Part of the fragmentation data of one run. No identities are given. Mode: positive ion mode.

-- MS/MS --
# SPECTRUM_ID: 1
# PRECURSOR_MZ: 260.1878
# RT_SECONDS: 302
       m/z       Int.
---------------------
   145.054         79
   146.064        200
   147.064        117
   159.065        121
   162.061        125
   175.065        999
   176.076        250
   186.053        167
   188.076        283
   189.077        112
   200.110         96
   229.116         83
   258.154        308

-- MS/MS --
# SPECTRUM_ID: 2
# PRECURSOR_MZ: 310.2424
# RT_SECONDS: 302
       m/z       Int.
---------------------
   146.069        198
   153.014        107
   157.077        132
   158.069         78
   159.072        999
   160.080        215
   161.048        149
   172.080        586
   173.085        182
   174.058        107
   183.075        297
   184.083        611
   185.097        268
   186.064        173
   187.118        116
   188.076        120
   196.073         99
   197.101         78
   198.094        273
   199.093         99
   200.065        103
   210.095        392
   212.117        144
   214.107         87
   217.149         87
   225.117        235
   226.105         83
   231.147        169
   240.148        128
   245.113         78
   290.066        177

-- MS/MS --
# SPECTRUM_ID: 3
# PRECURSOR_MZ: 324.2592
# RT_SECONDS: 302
       m/z       Int.
---------------------
   115.013        293
   128.057        255
   143.103        158
   158.061        225
   159.073        188
   172.077        999
   173.083        195
   180.045        203
   184.082        428
   190.039        308
   194.114        143
   196.073        210
   198.094        188
   199.102        669
   200.101        150
   203.124        225
   210.105        188
   211.100        165
   212.109        346
   252.918        173

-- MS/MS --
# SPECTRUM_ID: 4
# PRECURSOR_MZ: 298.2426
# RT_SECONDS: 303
       m/z       Int.
---------------------
   158.064         56
   159.073        588
   160.078        104
   168.085        167
   172.080        455
   173.087         42
   184.080        999
   185.087        537
   186.095        187
   198.097         61

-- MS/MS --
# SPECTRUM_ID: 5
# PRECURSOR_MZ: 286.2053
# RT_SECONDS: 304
       m/z       Int.
---------------------
   128.050         52
   130.070         56
   146.066        138
   147.080         45
   158.053         65
   159.072         52
   172.078         47
   174.055         60
   175.069        999
   176.075        190
   184.079        105
   185.083         37
   186.059        892
   187.066        224
   188.076        237
   189.082        148
   198.099         75
   200.076         84
   201.080        217
   202.088        108
   203.096         50
   214.097         47
   216.088         47
   225.234         65
   270.130         35
   284.200         82

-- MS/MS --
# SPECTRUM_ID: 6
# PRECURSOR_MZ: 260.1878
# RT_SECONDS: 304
       m/z       Int.
---------------------
   146.069        999
   147.068        360
   148.894        475
   159.069        557
   172.089        311
   175.068        950
   185.092        393
   186.059        590
   188.085        606
   189.089        344
   191.971        639
   201.076        508
   216.979        311
   240.138        409
   258.177        737

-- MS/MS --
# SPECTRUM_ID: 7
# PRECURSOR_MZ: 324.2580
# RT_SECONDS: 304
       m/z       Int.
---------------------
    99.033        113
   130.070        137
   145.064        333
   146.015        201
   158.069        152
   159.074        519
   162.069        117
   168.078        103
   170.061         93
   172.078        999
   173.083        318
   174.089        147
   183.041        142
   184.081        543
   185.087        117
   186.091        279
   190.033        240
   198.093        558
   199.102        612
   206.059         98
   210.105        113
   212.106        117

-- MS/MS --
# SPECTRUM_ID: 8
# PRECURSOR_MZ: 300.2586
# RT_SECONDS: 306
       m/z       Int.
---------------------
   159.072        999
   160.076         96
   172.081        498
   173.085        153
   174.088         37
   184.081        320
   185.087        199
   186.094         95
   298.223        858

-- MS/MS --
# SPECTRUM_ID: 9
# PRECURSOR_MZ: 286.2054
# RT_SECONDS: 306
       m/z       Int.
---------------------
    93.074         86
   115.060         86
   128.049         61
   131.974         58
   143.095         76
   146.065        177
   147.074        119
   158.062         68
   159.078         73
   160.087         48
   162.061         53
   172.081         91
   174.059        159
   175.068        901
   176.072        220
   186.058        999
   187.062         73
   188.076        539
   189.083        248
   198.095        121
   200.078        205
   201.079        139
   202.089        121
   211.122         61
   230.120         68
   270.182         78
   284.200         63

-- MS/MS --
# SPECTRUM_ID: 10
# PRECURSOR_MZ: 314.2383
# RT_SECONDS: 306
       m/z       Int.
---------------------
    96.056        194
   104.056        133
   120.050        155
   144.050        183
   146.067        427
   147.063        106
   154.072        111
   159.075        755
   160.076        388
   162.057        172
   172.100        106
   174.061        388
   175.067        999
   176.073        194
   184.070        167
   186.061        366
   187.086        172
   188.073        694
   199.073        139
   200.119        133
   202.098        117
   209.090        117
   212.157        144
   221.069        167
   222.050        205
   227.098        200
   231.098        217
   240.108        416
   243.110        183
   258.155        150
   264.118        144
   271.126        150
   272.208        122
   295.091        117
   296.327        150
   312.216        488

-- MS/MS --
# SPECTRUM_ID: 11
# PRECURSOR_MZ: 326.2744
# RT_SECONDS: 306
       m/z       Int.
---------------------
    95.090         50
   121.114         54
   132.084         72
   143.087         86
   159.072        462
   160.083        206
   168.080         52
   170.077         70
   172.081        729
   173.089         80
   174.088         50
   175.055         58
   179.028         44
   182.095         64
   183.079        126
   184.079        583
   185.084         98
   186.096        108
   190.028         60
   192.038         76
   198.096        671
   199.103        198
   200.107         62
   210.094        210
   211.125         58
   213.128         66
   225.119        168
   226.125         50
   233.088         50
   238.121         64
   240.148         82
   242.158         70
   256.172         50
   270.192         52
   296.204         76
   324.236        999

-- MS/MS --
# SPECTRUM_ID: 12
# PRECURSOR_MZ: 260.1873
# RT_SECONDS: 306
       m/z       Int.
---------------------
   104.056        127
   146.072        127
   147.072        370
   158.061        143
   159.072        127
   175.066        999
   201.091        159
   216.125        100
   246.121        127
   258.155        180

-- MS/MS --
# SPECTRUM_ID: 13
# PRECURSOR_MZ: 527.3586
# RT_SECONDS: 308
       m/z       Int.
---------------------
   169.054         64
   177.005         34
   187.063        144
   211.135        999
   212.133         61
   229.145         40
   270.727         35
   351.806         36
   357.192        916
   358.191         86
   359.189         39
   379.256         52
   381.265        978
   382.266        199
   383.269         48

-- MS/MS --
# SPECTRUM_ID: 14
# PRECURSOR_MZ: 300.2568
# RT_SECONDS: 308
       m/z       Int.
---------------------
    81.073         58
   124.042         45
   146.069         47
   158.069         36
   159.074        561
   160.075        170
   161.081         41
   168.086        171
   172.081        463
   173.087        118
   175.059         45
   182.095         39
   184.079        255
   185.086        123
   186.091        105
   187.101         30
   200.105         70
   201.112         41
   202.089         33
   211.095         47
   214.097         35
   228.104         35
   240.138         49
   245.112         32
   257.193         55
   282.280         33
   287.898         49
   290.934         36
   298.223        999

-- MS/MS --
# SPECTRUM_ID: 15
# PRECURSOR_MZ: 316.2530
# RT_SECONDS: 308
       m/z       Int.
---------------------
   116.006         71
   116.997         71
   130.070         71
   144.047        122
   146.062        279
   147.072        122
   158.061         81
   159.072        977
   160.077        152
   162.059        509
   163.061         59
   166.012         95
   172.081        727
   173.100         93
   175.070        313
   177.081         78
   184.079        142
   186.093        392
   188.075        164
   189.071         73
   200.110        110
   201.082         59
   209.090         59
   210.096         76
   216.107         86
   227.094         81
   228.104         73
   242.157         78
   245.102         59
   256.182         88
   258.093         66
   263.787         91
   270.193         59
   296.198         64
   298.222         93
   314.216        999

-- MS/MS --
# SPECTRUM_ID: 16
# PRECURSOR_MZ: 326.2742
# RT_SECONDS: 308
       m/z       Int.
---------------------
   129.083         39
   137.008         41
   145.061         37
   146.030         67
   147.056         44
   159.072        437
   160.079        248
   161.081         80
   162.077         45
   168.085         66
   172.083        681
   173.090        233
   174.083         36
   176.069         48
   184.078        428
   185.090        175
   186.093        145
   197.083         44
   198.098        582
   199.098        106
   200.101        112
   210.096         95
   211.104         41
   212.106         59
   214.128        126
   224.030         41
   224.112         59
   237.862         41
   238.117         52
   242.164         34
   245.147         39
   254.166         34
   255.163         47
   267.173         58
   268.174         44
   324.236        999

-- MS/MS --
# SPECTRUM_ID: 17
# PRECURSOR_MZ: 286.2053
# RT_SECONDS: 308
       m/z       Int.
---------------------
   131.068         72
   142.068         51
   144.080         78
   146.061         86
   155.086         90
   172.075         41
   174.116        110
   175.069        629
   176.074        141
   184.082         51
   186.060        999
   187.060        131
   188.073        313
   192.068         51
   199.097         53
   200.070         69
   201.077        188
   202.089         98
   203.092         82
   207.049         86
   209.108         67
   217.130         41
   284.189         43

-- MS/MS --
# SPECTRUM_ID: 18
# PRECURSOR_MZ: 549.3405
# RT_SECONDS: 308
       m/z       Int.
---------------------
   149.026         63
   233.115         77
   263.043         50
   287.174         61
   354.909         57
   379.170        999
   379.792         43
   380.177        193
   408.230         52
   465.309         43

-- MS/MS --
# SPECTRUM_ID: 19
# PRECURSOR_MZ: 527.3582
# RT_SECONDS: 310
       m/z       Int.
---------------------
   116.997         33
   169.052         61
   187.061         54
   211.135        713
   212.135         54
   229.148         46
   269.115         31
   357.193        964
   358.197        111
   368.988         31
   373.717         34
   381.265        999
   382.271        255
   383.270         38

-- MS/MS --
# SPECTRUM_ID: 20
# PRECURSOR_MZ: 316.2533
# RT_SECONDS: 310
       m/z       Int.
---------------------
    94.067         84
   116.054        100
   145.054         65
   146.061         79
   154.008         65
   159.071        760
   160.074        160
   162.059        494
   163.068        179
   172.075        212
   173.092         62
   174.054        139
   175.074        247
   176.076        144
   186.089        253
   187.066        185
   188.078        291
   189.076        144
   190.086         79
   196.814         57
   197.011         90
   198.095        147
   199.065         57
   202.085        130
   214.097        117
   221.112         87
   226.125         71
   245.115        139
   258.206         84
   263.136         73
   265.852        109
   270.198         65
   298.231        114
   299.212         68
   301.145         62
   314.218        999

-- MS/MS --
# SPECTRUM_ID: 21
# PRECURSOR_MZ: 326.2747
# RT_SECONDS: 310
       m/z       Int.
---------------------
   144.050         46
   145.063         52
   146.023         99
   159.073        343
   160.079         87
   167.057         51
   171.110         49
   172.082        649
   173.087         99
   182.095         36
   183.067         46
   184.085        209
   185.085        134
   186.093        153
   191.045         77
   198.099        321
   199.099        102
   200.108         52
   210.099         68
   212.109         68
   214.131         45
   220.070         41
   224.116         71
   226.115         35
   227.123         33
   228.145         52
   282.237         38
   324.236        999

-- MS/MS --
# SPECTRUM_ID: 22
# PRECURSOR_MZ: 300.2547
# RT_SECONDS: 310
       m/z       Int.
---------------------
   158.065         99
   159.079        228
   168.083        220
   172.123         86
   173.083        108
   175.068        103
   176.005         90
   184.081        310
   185.086        375
   187.101        116
   198.093        138
   202.104        125
   211.067        103
   298.222        999

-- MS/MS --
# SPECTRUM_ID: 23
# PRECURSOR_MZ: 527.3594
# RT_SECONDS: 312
       m/z       Int.
---------------------
   169.053         82
   187.062         66
   211.136        635
   212.137        101
   329.121         30
   357.194        829
   358.198         83
   381.267        999
   382.270        191
   525.302         31

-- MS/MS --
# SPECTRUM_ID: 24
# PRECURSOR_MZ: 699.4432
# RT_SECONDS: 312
       m/z       Int.
---------------------
   129.054         61
   137.068         43
   153.132         57
   169.050        113
   171.135         47
   187.066         42
   199.164         59
   200.164         45
   211.137        118
   214.087         49
   230.081         43
   297.098         45
   299.101         64
   315.113        709
   316.109        165
   316.217         38
   333.123         94
   334.124         80
   348.882         49
   357.181         70
   357.290         40
   359.215         35
   401.203         33
   407.279        999
   408.289        247
   409.295        191
   503.248        375
   504.268        103
   505.249         50
   537.232         54
   553.332        306
   554.331        115
   555.351        108
   556.370         36
   561.312         36
   595.339         42

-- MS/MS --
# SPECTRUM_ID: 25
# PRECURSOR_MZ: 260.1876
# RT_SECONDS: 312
       m/z       Int.
---------------------
    91.056        152
   146.064        252
   147.080        185
   175.070        999
   176.073        129
   186.059        662
   188.078        180
   198.113        129
   242.792        129
   258.174        107

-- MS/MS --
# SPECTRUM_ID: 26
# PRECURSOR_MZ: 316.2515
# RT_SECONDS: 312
       m/z       Int.
---------------------
    83.048        131
   130.077         89
   131.002         94
   133.060        150
   144.088         98
   146.066        277
   147.072        103
   148.078        108
   159.069        249
   160.095        131
   162.061        258
   173.086         61
   174.060        202
   175.070        727
   176.073        211
   184.079        127
   185.083        234
   187.057        136
   188.081        173
   209.092        131
   230.162        113
   231.059        122
   241.087        145
   260.073        117
   263.125         89
   269.188        103
   296.201        131
   297.337        127
   298.231        103
   312.195         98
   313.233        103
   314.222        999

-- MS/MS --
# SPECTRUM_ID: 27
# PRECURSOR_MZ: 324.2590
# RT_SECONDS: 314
       m/z       Int.
---------------------
   159.072        443
   160.080        175
   168.082         66
   172.080        999
   173.087        155
   177.047         35
   180.079         43
   183.069        107
   184.079        358
   185.090        331
   186.096        184
   198.096        675
   199.104        107
   200.109         73
   210.093         35
   211.101         48
   214.143         30
   238.124         43
   240.144         30
   270.193         72

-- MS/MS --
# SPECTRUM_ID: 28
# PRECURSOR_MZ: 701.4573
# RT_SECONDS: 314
       m/z       Int.
---------------------
    99.052         71
   146.987         65
   153.139        232
   169.048         91
   170.050         79
   177.004         85
   211.137         97
   215.115         79
   226.950         73
   229.087         88
   237.135         71
   315.110        811
   316.118        159
   332.041         91
   333.116        223
   339.106         56
   357.170         85
   358.303         59
   379.183        129
   383.165        100
   407.274        582
   409.055         82
   409.297        999
   410.307         88
   411.275        100
   456.101         62
   503.246        356
   504.245         59
   530.281         59
   531.282        118
   540.102         56
   553.327        147
   555.353        115
   556.362         59
   699.403        397

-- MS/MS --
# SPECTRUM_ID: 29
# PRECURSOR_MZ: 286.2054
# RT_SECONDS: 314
       m/z       Int.
---------------------
   146.066         89
   147.069         64
   155.110         56
   156.088         70
   158.061        184
   159.074        103
   162.061         75
   175.065        745
   176.073        212
   184.079        100
   186.059        999
   187.066        153
   188.079        232
   189.081         73
   199.065         56
   200.089         92
   227.863         67
   228.104         70
   229.116         81
   230.130         73

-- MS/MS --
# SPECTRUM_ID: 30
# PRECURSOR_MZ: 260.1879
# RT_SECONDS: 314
       m/z       Int.
---------------------
   140.061         54
   147.074        145
   175.067        999
   176.078         59
   188.078        155
   258.152         69

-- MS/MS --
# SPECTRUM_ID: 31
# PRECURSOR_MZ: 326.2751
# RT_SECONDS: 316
       m/z       Int.
---------------------
   127.056         34
   132.047         69
   141.893         38
   146.039         31
   159.074        486
   160.078        113
   168.091         42
   172.080        999
   173.088        259
   183.075         52
   184.079        193
   185.085         99
   186.089        151
   196.117         31
   198.098        186
   199.102         62
   200.116         44
   203.033         31
   211.100         50
   224.021         37
   224.114         37
   225.119        106
   247.152         40
   254.151         43
   284.199         53
   324.236        849

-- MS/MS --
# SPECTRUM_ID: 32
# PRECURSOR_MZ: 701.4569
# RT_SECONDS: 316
       m/z       Int.
---------------------
   119.903        170
   211.141        104
   239.167        170
   315.108        999
   316.104        118
   333.136         99
   357.194        151
   375.259        160
   399.214         90
   407.264        386
   408.294        132
   409.300        834
   410.298        283
   503.251        570
   504.262         90
   529.254         99
   531.286        151
   549.311        104
   555.358        165
   556.346        316
   641.070        118
   697.588         94
   699.395        320

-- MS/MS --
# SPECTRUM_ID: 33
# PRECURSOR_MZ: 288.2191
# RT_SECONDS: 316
       m/z       Int.
---------------------
   146.062         69
   147.056         85
   159.040         85
   168.129         56
   175.066        804
   184.084         80
   186.057        831
   188.074        176
   189.088         69
   190.077         77
   200.076        235
   201.067         85
   202.116         56
   214.097         67
   241.147         75
   242.128         61
   249.150         53
   262.226         75
   270.790         88
   271.199         56
   286.185        999

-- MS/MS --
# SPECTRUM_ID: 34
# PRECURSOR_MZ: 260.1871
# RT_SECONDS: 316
       m/z       Int.
---------------------
   146.069        135
   147.072        175
   175.068        999
   176.071         80
   186.053        130
   189.076        130

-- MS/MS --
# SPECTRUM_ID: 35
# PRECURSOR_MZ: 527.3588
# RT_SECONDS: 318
       m/z       Int.
---------------------
   169.054        101
   187.063         97
   211.136        814
   212.139         92
   357.194        999
   358.194        119
   381.266        930
   382.271        202
   383.275         55

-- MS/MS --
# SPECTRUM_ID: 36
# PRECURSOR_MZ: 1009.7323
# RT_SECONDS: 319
       m/z       Int.
---------------------
   111.050         38
   135.121         52
   153.133        527
   154.138         36
   171.142        999
   172.145        105
   189.152        281
   190.154         40
   239.094        144
   275.115         45
   293.128        159
   341.272        121
   359.280        193

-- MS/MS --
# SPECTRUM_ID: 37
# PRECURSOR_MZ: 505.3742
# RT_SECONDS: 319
       m/z       Int.
---------------------
    95.090         56
    97.067         31
   109.107         36
   111.120         63
   135.122        178
   153.132        999
   154.137         99
   171.141        264
   172.145         33

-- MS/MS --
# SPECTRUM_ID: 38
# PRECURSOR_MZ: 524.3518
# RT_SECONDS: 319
       m/z       Int.
---------------------
    85.035         37
   119.005         38
   135.123         96
   144.157         40
   153.127         37
   159.000         53
   163.158         38
   167.090         32
   169.054         98
   172.145         38
   177.022         44
   183.103         64
   185.014         37
   185.083         53
   187.057         75
   204.106         53
   211.136        944
   212.137         79
   221.035         37
   229.135         47
   245.122         35
   263.043         32
   287.120         37
   317.136         38
   323.135         38
   329.152        112
   355.149         52
   357.192        999
   358.193         37
   381.268        860
   382.260         55
   521.380         34

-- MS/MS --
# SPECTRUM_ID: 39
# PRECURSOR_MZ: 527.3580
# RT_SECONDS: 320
       m/z       Int.
---------------------
    85.029         45
   116.983         34
   143.095         44
   147.064         37
   169.055         86
   183.111         44
   187.062        153
   211.135        704
   212.135         69
   230.149         30
   322.138         32
   357.195        859
   358.191        156
   359.209         34
   381.265        999
   382.269        249
   383.266        101
   386.792         31
   387.883         40
   457.245         39

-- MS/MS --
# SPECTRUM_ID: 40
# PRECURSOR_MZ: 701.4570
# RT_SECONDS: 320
       m/z       Int.
---------------------
   169.056         58
   197.082         44
   211.134        143
   229.125         44
   233.156         55
   237.134         46
   239.166         42
   245.042         76
   311.193         74
   315.105        999
   315.262         32
   316.116        132
   333.120        146
   334.135         67
   357.189        111
   358.194         58
   385.226         92
   396.251         49
   409.293        802
   410.304        162
   411.309         46
   503.253        263
   504.245         76
   516.297         88
   531.278        146
   531.455         58
   532.279         67
   555.354        277
   556.352        254
   558.355         53
   697.469         46

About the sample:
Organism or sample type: Pseudomonas aeruginosa
Instrument: microTOF LC
Preparation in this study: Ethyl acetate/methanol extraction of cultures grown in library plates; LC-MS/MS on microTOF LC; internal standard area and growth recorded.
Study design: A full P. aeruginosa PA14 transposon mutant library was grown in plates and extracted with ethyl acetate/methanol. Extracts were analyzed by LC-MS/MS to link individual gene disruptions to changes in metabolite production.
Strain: PA14
Genotype: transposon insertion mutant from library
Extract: ethyl acetate/methanol
Dataset: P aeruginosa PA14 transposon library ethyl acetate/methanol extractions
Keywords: proteomics
Accession: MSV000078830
